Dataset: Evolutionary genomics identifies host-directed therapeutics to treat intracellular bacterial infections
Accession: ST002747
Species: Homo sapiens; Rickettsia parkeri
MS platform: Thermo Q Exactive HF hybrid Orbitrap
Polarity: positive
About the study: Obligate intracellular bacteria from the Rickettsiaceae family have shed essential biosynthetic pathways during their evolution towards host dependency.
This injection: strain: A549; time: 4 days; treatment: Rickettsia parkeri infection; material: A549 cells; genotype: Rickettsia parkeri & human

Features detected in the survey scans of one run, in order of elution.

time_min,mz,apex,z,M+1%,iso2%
1.42,214.077,5.9e5,-,-,-
1.42,398.326,5.7e5,-,-,-
1.42,506.752,5.0e5,-,-,-
1.42,390.838,4.9e5,-,-,-
1.42,503.753,4.7e5,-,-,-
1.42,334.910,2.8e5,-,-,-
1.42,80.049,2.6e6,-,-,-
1.42,264.007,1.9e6,-,-,-
1.42,96.044,1.1e6,-,-,-
1.42,123.440,9.4e5,-,-,-
1.42,122.672,8.9e5,-,-,-
1.42,266.007,8.1e5,-,-,-
1.42,133.097,6.4e5,-,-,-
1.42,100.112,6.1e5,-,-,-
1.42,409.937,5.1e5,-,-,-
1.42,389.203,5.0e5,-,-,-
1.42,78.034,4.6e5,-,-,-
1.42,264.873,3.7e5,-,-,-
1.42,75.100,3.4e5,-,-,-
1.42,214.148,2.4e5,-,-,-
1.43,119.068,6.0e5,-,-,-
1.43,164.082,4.2e5,-,-,-
1.43,80.021,3.8e5,-,-,-
1.43,105.045,3.3e5,-,-,-
1.43,182.969,2.4e5,-,-,-
1.44,219.972,1.5e6,-,-,-
1.44,178.946,6.0e5,-,-,-
1.44,157.035,6.0e5,-,-,-
1.44,118.086,1.2e6,-,-,-
1.45,183.985,9.5e5,-,-,-
1.45,157.170,9.4e5,-,-,-
1.45,170.985,8.1e5,-,-,-
1.45,322.883,5.7e5,-,-,-
1.45,372.310,5.0e5,-,-,-
1.45,191.154,4.8e5,-,-,-
1.45,195.157,3.8e5,-,-,-
1.45,299.912,3.8e5,-,-,-
1.45,210.058,2.7e5,-,-,-
1.46,395.795,9.0e5,-,-,-
1.46,227.175,8.0e5,-,-,-
1.46,290.269,6.8e5,-,-,-
1.46,302.921,5.3e5,-,-,-
1.46,397.794,5.2e5,-,-,-
1.46,116.143,5.1e5,-,-,-
1.46,400.821,3.4e5,-,-,-
1.46,361.819,3.3e5,-,-,-
1.46,198.177,3.3e5,-,-,-
1.46,495.721,3.2e5,-,-,-
1.46,370.295,3.2e5,-,-,-
1.46,230.248,3.0e5,-,-,-
1.46,404.827,2.6e5,-,-,-
1.46,317.889,2.5e5,-,-,-
1.46,83.060,2.4e6,-,-,-
1.46,274.274,1.5e6,-,-,-
1.46,320.884,1.4e6,-,-,-
1.46,182.975,9.3e5,-,-,-
1.46,313.929,7.7e5,-,-,-
1.46,182.978,7.6e5,-,-,-
1.46,204.098,4.1e5,-,-,-
1.46,355.876,3.8e5,-,-,-
1.46,222.016,3.0e5,-,-,-
1.46,111.092,2.5e5,-,-,-
1.47,106.032,2.4e6,-,-,-
1.47,182.995,8.2e5,-,-,-
1.47,354.769,4.9e5,-,-,-
1.47,162.076,4.5e5,-,-,-
1.47,114.128,4.4e5,-,-,-
1.47,182.022,3.4e5,-,-,-
1.47,171.959,2.8e5,-,-,-
1.48,216.095,4.3e5,-,-,-
1.48,77.039,4.0e5,-,-,-
1.48,121.966,5.6e5,-,-,-
1.48,214.077,5.4e5,-,-,-
1.49,130.185,1.9e6,-,-,-
1.49,139.999,6.4e5,-,-,-
1.49,319.888,4.3e5,-,-,-
1.49,295.870,3.7e5,-,-,-
1.50,277.860,7.0e5,-,-,-
1.50,176.953,4.3e5,-,-,-
1.51,105.954,6.4e5,-,-,-
1.51,129.742,5.7e5,-,-,-
1.51,114.066,4.8e5,-,-,-
1.51,325.321,3.5e5,-,-,-
1.51,183.030,3.2e5,-,-,-
1.51,137.998,2.8e5,-,-,-
1.51,183.000,2.8e5,-,-,-
1.52,64.016,5.3e5,-,-,-
1.52,132.169,5.0e5,-,-,-
1.52,209.946,4.7e5,-,-,-
1.52,125.972,4.1e5,-,-,-
1.52,251.185,4.1e5,-,-,-
1.52,297.284,3.2e5,-,-,-
1.52,197.001,2.8e5,-,-,-
1.52,131.930,1.3e6,-,-,-
1.53,72.044,3.0e5,-,-,-
1.53,208.154,2.8e5,-,-,-
1.54,129.743,7.5e5,-,-,-
1.54,215.088,3.9e5,-,-,-
1.54,114.091,1.3e6,-,-,-
1.54,200.972,3.5e5,-,-,-
